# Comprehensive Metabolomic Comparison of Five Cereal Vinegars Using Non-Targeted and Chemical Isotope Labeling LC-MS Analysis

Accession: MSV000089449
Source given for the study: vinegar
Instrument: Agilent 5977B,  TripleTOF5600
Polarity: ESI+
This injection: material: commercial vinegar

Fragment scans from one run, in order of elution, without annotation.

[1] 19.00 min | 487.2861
242.1602 = 11%, 307.2675 = 11%, 356.1820 = 3%
487.2807 = 100%

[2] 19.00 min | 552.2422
120.0832 = 10%, 167.0458 = 9%, 167.0559 = 15%
195.0478 = 48%, 195.0601 = 13%, 212.0766 = 7%
296.1079 = 100%, 324.0872 = 36%, 324.1075 = 36%
349.9979 = 9%, 384.2188 = 34%, 402.2346 = 26%
402.2568 = 5%, 437.1853 = 44%

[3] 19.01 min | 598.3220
136.1108 = 5%, 164.1060 = 23%, 192.1027 = 15%
192.1138 = 3%, 213.1188 = 9%, 213.1306 = 9%
233.1641 = 29%, 289.1559 = 39%, 310.1749 = 4%
451.1708 = 13%, 598.3207 = 100%

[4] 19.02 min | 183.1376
55.9392 = 41%, 56.9442 = 100%, 67.9384 = 29%
77.0383 = 22%, 96.9357 = 4%, 97.9660 = 33%
98.9844 = 29%, 115.0520 = 24%, 116.0485 = 12%
167.0576 = 9%

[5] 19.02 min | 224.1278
55.9350 = 3%, 65.0408 = 3%, 73.0436 = 5%
77.0447 = 5%, 96.9398 = 4%, 119.9998 = 4%
122.0627 = 8%, 133.9241 = 9%, 150.1249 = 9%
154.9000 = 3%, 161.9488 = 18%, 163.9700 = 19%
165.9913 = 14%, 176.9739 = 4%, 177.9760 = 7%
179.9641 = 4%, 190.0216 = 8%, 190.9933 = 4%
190.9985 = 8%, 192.0006 = 79%, 208.0337 = 100%
210.0036 = 20%

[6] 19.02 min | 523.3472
123.1136 = 20%, 194.0824 = 49%, 208.0981 = 25%
329.1320 = 24%, 391.1275 = 26%, 426.2044 = 100%
426.2285 = 18%, 451.3221 = 84%, 505.2430 = 30%

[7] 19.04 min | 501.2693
86.0972 = 5%, 163.1064 = 4%, 164.1069 = 47%
192.1021 = 28%, 213.1254 = 8%, 233.1599 = 11%
245.0797 = 5%, 289.1520 = 12%, 351.1906 = 4%
473.2386 = 2%, 483.2456 = 3%, 501.2677 = 100%

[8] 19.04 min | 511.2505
209.0976 = 1%, 251.0968 = 3%, 317.1333 = 7%
414.1971 = 32%, 483.2673 = 5%, 511.2456 = 100%

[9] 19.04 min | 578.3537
70.0695 = 27%, 86.0978 = 48%, 144.1021 = 93%
181.1004 = 12%, 199.1801 = 21%, 209.0921 = 16%
227.1766 = 7%, 257.1722 = 6%, 257.1949 = 6%
294.1746 = 16%, 294.1925 = 21%, 322.1765 = 12%
370.2666 = 9%, 407.2631 = 100%, 435.2449 = 27%
435.2713 = 41%, 543.3035 = 6%, 560.1878 = 9%
578.3549 = 50%

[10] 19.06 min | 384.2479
69.0694 = 3%, 69.0764 = 3%, 84.0464 = 24%
86.0986 = 100%, 129.0628 = 18%, 160.1335 = 89%
197.1311 = 65%, 239.0724 = 12%, 300.0620 = 7%
348.1206 = 4%, 348.1351 = 11%

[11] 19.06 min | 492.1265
145.0296 = 13%, 151.0815 = 7%, 214.0881 = 47%
228.0583 = 24%, 228.0737 = 32%, 242.0756 = 17%
266.0862 = 9%, 270.0710 = 88%, 270.0895 = 44%
272.0610 = 26%, 326.0898 = 10%, 352.1197 = 100%
428.2193 = 22%, 464.1437 = 34%

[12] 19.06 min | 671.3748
70.0660 = 7%, 141.1004 = 10%, 169.0956 = 16%
300.1906 = 100%, 413.2668 = 4%, 441.2537 = 4%
469.2566 = 10%, 540.2608 = 5%, 540.2917 = 19%
653.3578 = 7%, 671.3796 = 5%

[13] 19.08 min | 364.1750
91.0535 = 9%, 93.0704 = 3%, 105.0722 = 4%
135.0774 = 10%, 151.0776 = 8%, 163.0745 = 11%
171.1019 = 3%, 177.0583 = 3%, 181.1240 = 5%
189.0521 = 10%, 197.1158 = 5%, 205.0860 = 100%
228.0416 = 5%, 275.2066 = 4%, 293.2153 = 8%
329.1393 = 33%

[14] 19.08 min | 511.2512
271.1287 = 1%, 299.0982 = 1%, 317.1470 = 13%
414.1940 = 15%, 414.2252 = 5%, 465.1519 = 3%
511.2505 = 100%

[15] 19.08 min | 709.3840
215.1384 = 1%, 229.1522 = 6%, 329.1549 = 5%
541.2714 = 2%, 638.3355 = 9%, 709.3867 = 100%

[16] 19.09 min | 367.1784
55.0565 = 6%, 121.0264 = 2%, 161.0225 = 5%
181.0605 = 24%, 211.0527 = 9%, 211.0705 = 26%
237.0799 = 6%, 247.1122 = 28%, 251.0903 = 13%
251.1037 = 3%, 277.0781 = 7%, 277.0922 = 7%
289.1463 = 3%, 331.1628 = 52%, 349.0955 = 28%
349.1776 = 41%, 349.2102 = 30%, 367.1756 = 100%

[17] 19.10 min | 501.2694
108.0471 = 7%, 136.1122 = 14%, 146.0994 = 5%
164.1069 = 95%, 192.1013 = 64%, 213.1243 = 28%
233.1656 = 24%, 251.1004 = 12%, 261.1677 = 23%
289.1571 = 45%, 307.1561 = 8%, 310.1736 = 11%
333.1626 = 3%, 342.1833 = 5%, 386.2016 = 7%
419.1300 = 4%, 501.2722 = 100%

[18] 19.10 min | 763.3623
70.0670 = 5%, 120.0812 = 10%, 263.1394 = 100%
376.2211 = 4%, 388.1411 = 4%, 473.2346 = 7%
473.2535 = 4%, 501.2288 = 17%, 763.3632 = 23%

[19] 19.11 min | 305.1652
53.0402 = 15%, 81.0353 = 100%, 84.9609 = 3%
93.0687 = 5%, 95.0887 = 7%, 115.0523 = 15%
119.0818 = 15%, 122.9701 = 4%, 131.0794 = 12%
135.1171 = 4%, 230.0798 = 5%, 259.0814 = 16%
305.1682 = 44%

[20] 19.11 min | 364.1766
79.0530 = 4%, 91.0528 = 6%, 93.0710 = 4%
135.0793 = 7%, 137.0582 = 15%, 147.0462 = 15%
149.0965 = 15%, 163.0671 = 11%, 163.0775 = 17%
177.0893 = 16%, 189.0515 = 21%, 190.0593 = 13%
205.0869 = 100%, 266.0583 = 10%, 293.2231 = 4%
329.1493 = 41%, 346.2008 = 15%, 364.1773 = 28%

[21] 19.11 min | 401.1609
55.0632 = 7%, 72.0829 = 15%, 86.0964 = 25%
120.0791 = 29%, 151.0735 = 44%, 167.0720 = 58%
348.2899 = 100%, 366.3085 = 17%, 384.3067 = 35%

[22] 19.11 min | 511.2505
240.1021 = 1%, 317.1413 = 8%, 317.1611 = 3%
367.1815 = 12%, 414.1915 = 5%, 414.2018 = 6%
414.2116 = 6%, 483.2474 = 2%, 511.2475 = 100%

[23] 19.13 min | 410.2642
84.0488 = 8%, 86.0988 = 16%, 96.0442 = 5%
124.1153 = 19%, 145.1111 = 27%, 152.1078 = 62%
180.0984 = 37%, 211.0925 = 45%, 265.1569 = 100%
279.1786 = 28%, 392.1748 = 66%

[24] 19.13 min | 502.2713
136.1107 = 38%, 164.1035 = 69%, 165.1042 = 85%
192.1028 = 59%, 193.0960 = 20%, 193.1047 = 49%
233.1728 = 22%, 234.1628 = 43%, 289.1366 = 8%
289.1599 = 76%, 290.1538 = 100%

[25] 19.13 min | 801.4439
86.0994 = 5%, 271.1736 = 7%, 299.1580 = 7%
338.1825 = 4%, 338.2050 = 22%, 378.2156 = 12%
395.2221 = 51%, 424.2594 = 24%, 452.2388 = 74%
452.2600 = 19%, 523.2709 = 32%, 523.2946 = 91%
636.3554 = 10%, 636.3776 = 100%, 783.4370 = 17%
801.4517 = 28%

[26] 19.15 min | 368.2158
69.0752 = 6%, 70.0662 = 23%, 101.0309 = 4%
101.0622 = 24%, 116.0746 = 12%, 154.1219 = 27%
157.0979 = 100%, 225.1570 = 87%, 368.2159 = 77%

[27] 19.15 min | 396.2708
152.1051 = 75%, 154.1288 = 100%, 180.0946 = 18%
180.1038 = 81%, 203.0797 = 77%, 238.1404 = 62%
253.1013 = 21%, 278.0221 = 22%, 378.2623 = 26%

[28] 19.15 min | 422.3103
55.0559 = 8%, 67.0557 = 9%, 91.0521 = 13%
93.0731 = 3%, 95.0869 = 15%, 133.1012 = 20%
149.1250 = 9%, 151.0372 = 9%, 151.1040 = 13%
167.0611 = 9%, 179.1460 = 5%, 181.0598 = 19%
255.0945 = 17%, 269.1702 = 100%, 279.1068 = 12%
404.1753 = 14%

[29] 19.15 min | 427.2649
197.0554 = 3%, 211.0429 = 2%, 268.1123 = 17%
427.2613 = 100%

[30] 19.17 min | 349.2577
55.0591 = 10%, 57.0744 = 9%, 67.0556 = 25%
81.0725 = 17%, 86.0979 = 10%, 91.0546 = 19%
93.0754 = 12%, 95.0880 = 22%, 109.1027 = 11%
120.0822 = 87%, 139.1115 = 14%, 149.0894 = 13%
156.0992 = 10%, 166.0858 = 10%, 171.0982 = 17%
208.1051 = 12%, 234.1112 = 100%, 235.1154 = 33%
277.2032 = 22%, 277.2261 = 38%, 295.2321 = 85%
331.2437 = 10%

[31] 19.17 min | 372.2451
73.0499 = 32%, 74.0467 = 9%, 130.0514 = 5%
133.0128 = 15%, 179.1243 = 10%, 223.9413 = 5%
237.9575 = 5%, 248.9890 = 11%, 249.9782 = 4%
249.9954 = 11%, 250.9632 = 18%, 250.9769 = 9%
251.9635 = 40%, 266.0208 = 13%, 266.9953 = 55%
267.9991 = 100%, 281.0458 = 9%, 282.0471 = 44%
326.1291 = 8%, 354.1486 = 6%, 356.0644 = 35%
356.0879 = 11%

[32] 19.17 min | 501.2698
80.0551 = 2%, 108.0461 = 7%, 122.0548 = 5%
136.1145 = 21%, 164.1042 = 82%, 192.0993 = 49%
213.1230 = 16%, 233.1610 = 20%, 289.1533 = 28%
310.1675 = 7%, 386.2060 = 9%, 483.2088 = 6%
484.2020 = 3%, 501.2668 = 100%

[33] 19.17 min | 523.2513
70.0671 = 2%, 86.0985 = 1%, 120.0787 = 1%
164.1138 = 1%, 233.1636 = 1%, 237.1135 = 1%
261.1459 = 2%, 263.1377 = 13%, 329.1487 = 11%
348.0573 = 1%, 364.1739 = 1%, 380.1969 = 1%
398.2024 = 1%, 410.2005 = 2%, 426.1452 = 1%
426.1960 = 14%, 426.2159 = 4%, 479.2507 = 1%
479.2692 = 1%, 523.2539 = 100%

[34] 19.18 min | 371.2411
73.0490 = 31%, 101.0587 = 3%, 129.0567 = 10%
133.0141 = 4%, 178.9619 = 7%, 178.9958 = 4%
191.0020 = 6%, 203.0032 = 3%, 205.0174 = 5%
206.9982 = 5%, 207.0319 = 4%, 221.1611 = 4%
222.9324 = 5%, 248.9895 = 19%, 250.9667 = 44%
265.0147 = 18%, 266.9987 = 100%, 268.9834 = 5%
281.0496 = 22%, 355.0723 = 31%

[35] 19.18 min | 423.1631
93.0690 = 11%, 125.0943 = 17%, 128.0634 = 9%
161.0591 = 15%, 167.0711 = 73%, 195.0901 = 5%
206.0782 = 6%, 219.0694 = 12%, 232.1083 = 12%
237.0754 = 24%, 240.0770 = 12%, 283.0995 = 7%
311.0950 = 21%, 341.1058 = 7%, 359.1169 = 100%
405.2100 = 79%

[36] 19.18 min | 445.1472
73.0455 = 4%, 207.0355 = 39%, 341.0047 = 47%
341.0244 = 50%, 399.2252 = 14%, 429.0926 = 28%
445.1506 = 100%

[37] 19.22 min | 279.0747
57.0737 = 3%, 65.0424 = 5%, 93.0357 = 4%
121.0282 = 9%, 149.0224 = 100%, 151.0564 = 3%
201.0445 = 13%, 205.0748 = 5%, 233.0707 = 8%

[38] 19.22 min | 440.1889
112.0389 = 35%, 167.0644 = 26%, 167.0729 = 26%
179.0743 = 26%, 180.1051 = 27%, 181.0519 = 27%
205.0585 = 76%, 216.0901 = 39%, 220.0576 = 29%
223.0626 = 20%, 223.0816 = 20%, 244.0635 = 31%
255.0979 = 21%, 267.1112 = 49%, 313.1010 = 58%
313.1209 = 47%, 327.1112 = 48%, 358.0755 = 25%
359.1035 = 100%, 373.1391 = 76%, 378.1265 = 26%
440.1907 = 28%

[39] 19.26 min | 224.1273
73.0503 = 3%, 74.0494 = 6%, 80.0508 = 5%
91.0530 = 7%, 94.0666 = 10%, 108.0820 = 8%
118.9974 = 6%, 122.0628 = 4%, 133.0107 = 3%
133.9204 = 4%, 161.9553 = 13%, 163.9630 = 5%
165.9868 = 3%, 176.9721 = 3%, 179.9671 = 10%
191.0022 = 16%, 192.0021 = 68%, 196.1335 = 7%
207.0185 = 3%, 207.0327 = 3%, 208.0310 = 100%
210.0152 = 10%

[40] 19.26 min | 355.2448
69.0343 = 3%, 73.0473 = 2%, 79.0557 = 2%
111.0806 = 4%, 121.1073 = 1%, 123.0783 = 1%
133.9870 = 2%, 157.1042 = 4%, 164.1004 = 1%
199.0560 = 8%, 250.9552 = 2%, 250.9742 = 8%
266.9980 = 20%, 309.1291 = 8%, 355.2447 = 100%

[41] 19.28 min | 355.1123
73.0482 = 59%, 83.0871 = 14%, 86.1016 = 21%
153.0540 = 38%, 165.0723 = 54%, 166.0775 = 39%
170.0558 = 30%, 187.0639 = 42%, 199.0578 = 76%
206.9989 = 11%, 241.0971 = 24%, 243.0634 = 36%
247.0566 = 48%, 250.9605 = 24%, 250.9746 = 18%
267.0065 = 100%

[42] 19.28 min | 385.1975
70.0639 = 36%, 85.0669 = 11%, 119.0810 = 7%
144.0995 = 60%, 167.0832 = 48%, 226.0560 = 9%
239.0820 = 29%, 265.0882 = 56%, 321.0734 = 100%
339.1707 = 23%, 349.1547 = 12%, 353.0870 = 35%
353.1228 = 47%

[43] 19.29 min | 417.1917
94.0641 = 5%, 167.0765 = 7%, 181.0426 = 15%
232.1007 = 8%, 301.2204 = 62%, 313.1057 = 39%
319.2179 = 29%, 335.2097 = 100%, 353.2379 = 46%
354.1152 = 41%, 371.1811 = 11%, 399.1704 = 76%

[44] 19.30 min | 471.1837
70.0674 = 3%, 195.0670 = 4%, 213.0706 = 5%
213.0815 = 2%, 281.0938 = 22%, 299.1093 = 14%
312.1911 = 1%, 367.1234 = 16%, 367.1558 = 5%
385.1635 = 3%, 469.6827 = 2%, 471.1772 = 100%

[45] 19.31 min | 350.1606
91.0515 = 6%, 120.0795 = 22%, 149.9619 = 21%
151.0676 = 20%, 153.0677 = 8%, 166.0889 = 8%
167.0853 = 8%, 183.0937 = 14%, 190.9970 = 21%
197.0475 = 11%, 198.0703 = 11%, 211.0799 = 9%
213.1012 = 27%, 219.0295 = 27%, 226.0576 = 24%
241.0845 = 100%, 255.0968 = 19%, 273.1050 = 17%
273.1262 = 5%, 283.0897 = 15%, 315.1166 = 86%
315.1354 = 18%

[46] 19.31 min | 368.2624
59.0550 = 9%, 101.0605 = 100%, 133.9942 = 13%
149.9630 = 5%, 212.0816 = 32%, 290.1514 = 13%
322.1578 = 27%

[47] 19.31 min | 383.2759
72.9410 = 26%, 77.0427 = 16%, 103.0561 = 12%
133.9966 = 35%, 138.9881 = 7%, 162.9848 = 8%
208.1682 = 26%, 225.0091 = 9%, 227.0329 = 65%
247.1248 = 43%, 267.0685 = 100%, 276.1510 = 41%
329.1076 = 44%, 341.1946 = 11%, 347.1290 = 46%
347.2972 = 57%

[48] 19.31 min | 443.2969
70.0687 = 1%, 215.0351 = 7%, 397.1555 = 3%
443.2919 = 100%

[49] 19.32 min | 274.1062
77.0363 = 4%, 84.9631 = 12%, 91.0482 = 3%
105.0687 = 3%, 108.0438 = 5%, 164.1048 = 4%
171.0337 = 9%, 173.0501 = 9%, 201.0440 = 100%
239.1619 = 5%, 246.1327 = 11%

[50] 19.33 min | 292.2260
105.0300 = 3%, 106.0665 = 18%, 133.0867 = 5%
135.0426 = 6%, 159.9677 = 5%, 163.1348 = 14%
176.1406 = 16%, 185.1093 = 8%, 202.1557 = 6%
236.1151 = 12%, 246.2198 = 34%, 274.2169 = 100%

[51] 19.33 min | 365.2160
56.9672 = 12%, 107.0627 = 54%, 120.0778 = 28%
131.0860 = 5%, 135.0462 = 42%, 149.9622 = 24%
152.0789 = 5%, 164.0822 = 15%, 188.1123 = 33%
188.1207 = 11%, 206.1269 = 100%, 206.1391 = 17%
220.1447 = 86%, 248.1305 = 19%, 276.2027 = 13%
301.1325 = 21%, 347.2325 = 22%, 347.2473 = 22%

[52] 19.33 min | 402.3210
86.0959 = 57%, 128.0484 = 35%, 269.1579 = 100%

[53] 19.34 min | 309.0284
55.9367 = 11%, 56.9452 = 12%, 79.0576 = 3%
81.0736 = 6%, 95.0455 = 10%, 95.0902 = 7%
117.0324 = 27%, 125.9625 = 8%, 130.0672 = 16%
135.0451 = 12%, 145.0262 = 21%, 149.9647 = 100%
150.9740 = 13%, 153.9582 = 9%, 167.9658 = 14%
177.0572 = 43%, 191.0410 = 5%, 193.9910 = 10%
219.0260 = 40%, 224.0946 = 11%, 235.1002 = 11%

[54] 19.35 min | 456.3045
69.0674 = 13%, 86.0972 = 100%, 99.0433 = 10%
133.9918 = 15%, 166.1225 = 47%, 184.1353 = 71%
185.1629 = 4%, 194.1069 = 27%, 194.1590 = 11%
212.1211 = 78%, 212.1342 = 51%, 224.1707 = 8%
245.1868 = 49%, 325.2035 = 14%, 325.2252 = 24%

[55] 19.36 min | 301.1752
57.0726 = 15%, 57.0759 = 7%, 69.0718 = 29%
85.0665 = 4%, 86.0982 = 82%, 133.9934 = 20%
137.0598 = 15%, 198.1492 = 100%

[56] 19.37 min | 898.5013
86.0983 = 3%, 186.0845 = 4%, 271.1813 = 6%
294.1800 = 8%, 299.1688 = 8%, 407.2639 = 24%
412.2523 = 5%, 435.2680 = 18%, 464.2361 = 14%
492.2763 = 36%, 521.3009 = 4%, 549.2813 = 20%
549.3069 = 50%, 577.3336 = 15%, 602.3290 = 4%
620.3359 = 100%, 733.4180 = 85%, 880.4708 = 5%
880.5046 = 5%, 898.4911 = 71%

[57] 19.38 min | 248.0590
77.0396 = 7%, 106.9773 = 14%, 133.9914 = 100%
135.0442 = 4%, 194.0715 = 5%, 230.1351 = 29%

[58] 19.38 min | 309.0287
55.0235 = 4%, 55.9372 = 17%, 69.0776 = 6%
91.0522 = 14%, 95.0906 = 8%, 117.0340 = 6%
117.0501 = 4%, 120.0758 = 4%, 130.0672 = 15%
133.9868 = 11%, 135.0450 = 7%, 145.0253 = 17%
149.9647 = 100%, 153.9585 = 17%, 167.9824 = 11%
173.0848 = 5%, 177.0562 = 31%, 181.9593 = 10%
191.0039 = 8%, 208.0053 = 8%, 219.0344 = 31%
263.1752 = 9%

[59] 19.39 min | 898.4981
199.1879 = 4%, 271.1667 = 4%, 299.1632 = 6%
407.2716 = 25%, 435.2624 = 18%, 464.2552 = 6%
492.2686 = 7%, 492.2871 = 6%, 549.3013 = 60%
577.3320 = 11%, 577.3595 = 5%, 592.3324 = 9%
592.3558 = 6%, 620.3375 = 100%, 620.3727 = 15%
733.3862 = 12%, 733.4258 = 73%, 852.5005 = 10%
862.3024 = 5%, 880.4510 = 8%, 880.5076 = 5%
898.4895 = 79%

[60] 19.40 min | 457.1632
133.9921 = 96%, 204.0703 = 19%, 211.0573 = 7%
247.2786 = 5%, 248.0633 = 100%, 266.0652 = 5%
266.0729 = 8%, 429.1740 = 39%, 457.1631 = 62%

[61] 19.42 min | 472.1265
120.0906 = 7%, 133.9910 = 7%, 149.9604 = 95%
149.9720 = 19%, 167.9755 = 8%, 219.0323 = 41%
237.0465 = 100%, 245.0042 = 15%, 271.0157 = 41%
313.0670 = 99%, 314.0782 = 44%, 331.0821 = 45%
341.0983 = 11%, 385.1084 = 36%

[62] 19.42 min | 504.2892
86.0974 = 41%, 184.1111 = 8%, 186.1466 = 85%
198.0752 = 9%, 214.1417 = 66%, 314.2000 = 89%
385.2431 = 28%, 458.1613 = 7%, 486.2753 = 100%

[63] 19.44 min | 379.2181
69.0739 = 41%, 160.0415 = 16%, 182.1219 = 100%
187.0716 = 34%, 298.1080 = 21%, 349.2384 = 92%
